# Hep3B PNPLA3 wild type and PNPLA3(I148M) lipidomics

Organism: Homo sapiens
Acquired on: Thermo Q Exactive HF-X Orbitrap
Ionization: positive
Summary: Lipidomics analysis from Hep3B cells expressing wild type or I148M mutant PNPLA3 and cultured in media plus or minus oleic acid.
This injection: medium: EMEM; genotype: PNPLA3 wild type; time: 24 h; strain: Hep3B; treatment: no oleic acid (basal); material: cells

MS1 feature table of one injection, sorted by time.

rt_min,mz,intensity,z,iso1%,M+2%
9.40,705.5834,8.0e5,-,-,-
9.40,1409.0412,6.2e5,-,-,-
9.40,727.0071,5.3e5,-,-,-
9.41,880.5847,2.9e6,1,50,22
9.41,874.5573,9.4e5,1,43,-
9.41,1459.0554,8.3e5,-,-,-
9.42,742.4776,2.2e6,-,-,-
9.42,816.5738,7.5e5,-,-,-
9.44,662.4753,5.6e6,1,39,9
9.44,926.5745,4.7e6,1,58,22
9.44,649.5185,3.6e6,1,48,12
9.44,909.5473,1.6e6,-,-,-
9.44,792.4923,1.3e6,-,-,-
9.44,794.4926,8.7e5,-,-,-
9.44,795.5569,7.2e5,-,-,-
9.44,521.4562,6.6e5,-,-,-
9.44,931.5298,6.3e5,1,59,-
9.44,710.5299,5.8e5,-,-,-
9.46,1408.0368,9.1e5,-,-,-
9.46,815.5372,7.0e5,-,-,-
9.47,1458.0518,7.6e5,-,-,-
9.48,757.5474,3.7e6,1,14,-
9.48,793.4953,5.6e5,-,-,-
9.50,1434.0508,6.5e5,1,113,-
9.50,1460.0665,5.6e5,-,-,-
9.51,682.4806,1.2e6,1,45,-
9.51,353.3048,6.7e5,-,-,-
9.53,852.5746,1.1e6,-,-,-
9.53,820.5094,7.2e5,-,-,-
9.53,852.4759,6.5e5,1,62,-
9.55,677.5591,2.9e6,1,50,-
9.55,549.4871,2.4e6,-,-,-
9.55,608.4642,2.3e6,1,36,-
9.55,1617.0199,6.0e5,-,-,-
9.56,623.5026,2.7e6,-,-,-
9.56,830.4975,2.6e6,1,55,16
9.56,910.5539,8.1e5,1,49,-
9.56,734.4728,7.8e5,1,48,-
9.56,524.5037,5.3e5,-,-,-
9.57,566.4179,2.9e6,1,37,-
9.57,768.4933,1.6e6,-,-,-
9.57,571.4729,1.3e6,1,48,-
9.59,700.5272,1.9e6,1,37,-
9.59,227.0702,1.0e6,-,-,-
9.59,801.5953,6.1e5,-,-,-
9.59,752.5790,5.8e5,-,-,-
9.60,978.7611,1.4e6,1,51,-
9.60,576.5065,1.1e6,-,-,-
9.60,1484.0665,5.9e5,-,-,-
9.62,852.5566,3.1e6,1,47,-
9.62,547.4716,1.1e6,1,33,-
9.62,833.5747,8.4e5,-,-,-
9.62,814.5599,7.2e5,-,-,-
9.62,736.5461,6.0e5,1,60,-
9.64,774.5715,1.4e6,-,-,-
9.64,924.2692,8.0e5,1,89,54
9.65,818.5071,1.2e6,1,53,-
9.65,769.4972,8.5e5,-,-,-
9.65,857.5141,6.9e5,-,-,-
9.65,856.5110,6.7e5,-,-,-
9.66,742.5378,3.5e6,1,50,17
9.66,780.6380,1.1e6,-,-,-
9.66,784.5666,7.6e5,-,-,-
9.68,780.6187,8.7e5,-,-,-
9.68,775.5764,6.0e5,-,-,-
9.70,812.5447,1.9e6,1,46,-
9.70,325.2733,1.3e6,-,-,-
9.70,1040.6730,1.1e6,-,-,-
9.70,897.4819,9.1e5,-,-,-
9.70,388.2924,5.5e5,-,-,-
9.71,881.5147,5.0e6,1,49,21
9.71,788.5219,4.3e6,1,53,-
9.71,1735.0848,2.0e6,1,98,57
9.71,1589.0643,1.1e6,1,89,43
9.71,1518.0515,8.1e5,-,-,-
9.71,571.4612,7.2e5,-,-,-
9.71,1639.0785,7.2e5,1,91,-
9.71,1461.0704,5.8e5,-,-,-
9.71,785.5144,5.3e5,-,-,-
9.72,1597.0317,2.3e6,1,112,51
9.72,1244.7823,1.9e6,1,55,-
9.72,726.5432,1.7e6,1,37,-
9.72,1468.0377,9.6e5,1,110,52
9.72,1718.0592,8.2e5,1,91,-
9.72,721.5859,8.0e5,1,35,-
9.72,774.2162,7.4e5,-,-,-
9.72,1593.0236,6.5e5,1,136,-
9.72,676.5257,6.4e5,-,-,-
9.74,597.4876,6.0e6,1,39,-
9.74,1227.7566,3.7e6,1,69,27
9.74,750.5641,3.3e6,1,51,-
9.74,1249.7381,1.9e6,1,55,26
9.74,387.2889,1.6e6,-,-,-
9.74,730.4613,1.6e6,-,-,-
9.74,798.5632,1.5e6,-,-,-
9.74,717.5253,1.3e6,-,-,-
9.74,724.7976,1.2e6,-,-,-
9.74,736.3438,1.2e6,-,-,-
9.74,340.2926,1.2e6,-,-,-
9.74,708.5534,9.4e5,1,42,-
9.74,766.5955,9.3e5,1,48,-
9.74,1476.0045,8.3e5,1,93,-
9.74,786.9702,7.9e5,1,38,-
9.74,734.5519,7.6e5,-,-,-
9.74,903.4969,7.1e5,-,-,-
9.74,822.5280,7.0e5,-,-,-
9.74,737.3593,6.2e5,-,-,-
9.74,725.7908,5.6e5,-,-,-
9.75,523.4718,2.7e6,1,47,-
9.75,760.4869,2.1e6,1,64,-
9.75,1761.1034,1.2e6,1,110,96
9.75,363.2890,1.0e6,1,28,-
9.75,778.5643,9.7e5,-,-,-
9.75,712.5126,9.5e5,1,38,-
9.75,796.5129,8.3e5,-,-,-
9.75,761.5329,7.6e5,-,-,-
9.75,369.3512,7.4e5,-,-,-
9.75,684.2954,6.6e5,-,-,-
9.75,1519.0546,6.4e5,-,-,-
9.75,732.6709,5.6e5,-,-,-
9.75,694.8827,5.5e5,-,-,-
9.77,816.5738,1.7e6,1,63,-
9.77,1623.0489,1.6e6,1,96,69
9.77,1620.0436,6.8e5,-,-,-
9.77,1615.0804,6.6e5,1,93,53
9.78,711.5406,4.4e6,1,41,10
9.78,840.5742,3.8e6,1,53,15
9.80,1787.1186,1.3e6,1,95,52
9.80,839.5629,1.0e6,-,-,-
9.80,823.5474,9.6e5,-,-,-
9.80,923.4971,8.3e5,1,60,-
9.80,690.5039,7.2e5,-,-,-
9.80,929.5121,6.2e5,1,62,-
9.81,649.5182,1.3e6,-,-,-
9.83,907.5307,4.8e6,1,50,16
9.84,838.5576,1.4e6,-,-,-
9.84,275.2771,5.4e5,-,-,-
9.86,764.5207,5.3e6,-,-,-
9.86,928.5922,1.5e6,1,70,31
9.86,697.4854,5.6e5,-,-,-
9.87,651.5343,1.1e6,-,-,-
9.87,1669.0536,9.4e5,-,-,-
9.87,756.6339,9.3e5,-,-,-
9.87,1619.0355,7.9e5,-,-,-
9.87,762.6720,5.7e5,-,-,-
9.87,859.5913,5.2e5,-,-,-
9.89,702.5352,1.1e6,-,-,-
9.89,282.2789,7.1e5,-,-,-
9.90,806.4979,2.9e6,1,48,-
9.90,794.5082,8.4e5,-,-,-
9.90,756.6177,7.5e5,-,-,-
9.90,536.5035,6.6e5,1,49,-
9.90,246.1011,5.8e5,-,-,-
9.90,828.4760,5.3e5,-,-,-
9.92,743.4837,1.3e6,1,43,-
9.92,1568.0184,9.8e5,1,107,64
9.92,1518.0036,7.3e5,1,91,-
9.92,822.4616,7.0e5,-,-,-
9.92,757.4897,6.7e5,-,-,-
9.92,652.5386,5.5e5,-,-,-
9.93,721.5020,2.6e6,1,35,22
9.93,814.5362,1.7e6,1,53,-
9.93,756.4755,1.6e6,1,45,-
9.93,722.5338,1.1e6,1,55,-
9.93,826.5944,1.1e6,-,-,-
9.93,720.4958,7.8e5,-,-,-
9.95,719.5725,2.0e6,1,38,-
9.95,800.5893,7.8e5,-,-,-
9.95,861.5475,6.9e5,-,-,-
9.96,708.5366,5.4e5,-,-,-
9.98,764.5469,2.0e6,1,59,-
9.98,573.4880,1.2e6,1,43,-
10.01,792.0450,2.0e6,-,-,-
10.01,1495.0553,1.1e6,-,-,-
10.01,747.5180,1.0e6,-,-,-
10.02,575.5033,6.1e6,1,42,17
10.02,818.5084,5.8e6,-,-,-
10.02,824.5923,3.3e6,1,49,-
10.02,686.5575,1.1e6,-,-,-
10.02,722.5703,1.0e6,-,-,-
10.04,1536.1003,2.2e6,1,98,63
10.04,1472.0683,1.8e6,1,99,-
10.04,1565.0644,1.3e6,1,78,-
10.04,832.5113,1.1e6,-,-,-
10.04,672.5249,9.5e5,-,-,-
10.04,803.4962,8.7e5,-,-,-
10.04,781.7354,8.5e5,-,-,-
10.04,1527.0634,8.0e5,-,-,-
10.05,882.5985,3.2e6,1,70,-
10.05,780.4209,2.7e6,-,-,-
10.05,1590.0733,1.8e6,1,110,68
10.05,833.5890,1.6e6,-,-,-
10.05,1528.0631,1.5e6,1,66,-
10.05,1571.5873,1.3e6,2,132,-
10.05,1182.3226,1.2e6,2,116,-
10.05,1515.0452,1.1e6,1,81,-
10.05,1484.0693,1.1e6,-,-,-
10.05,776.1954,1.0e6,-,-,-
10.05,786.5598,1.0e6,-,-,-
10.07,786.9712,6.2e6,-,-,-
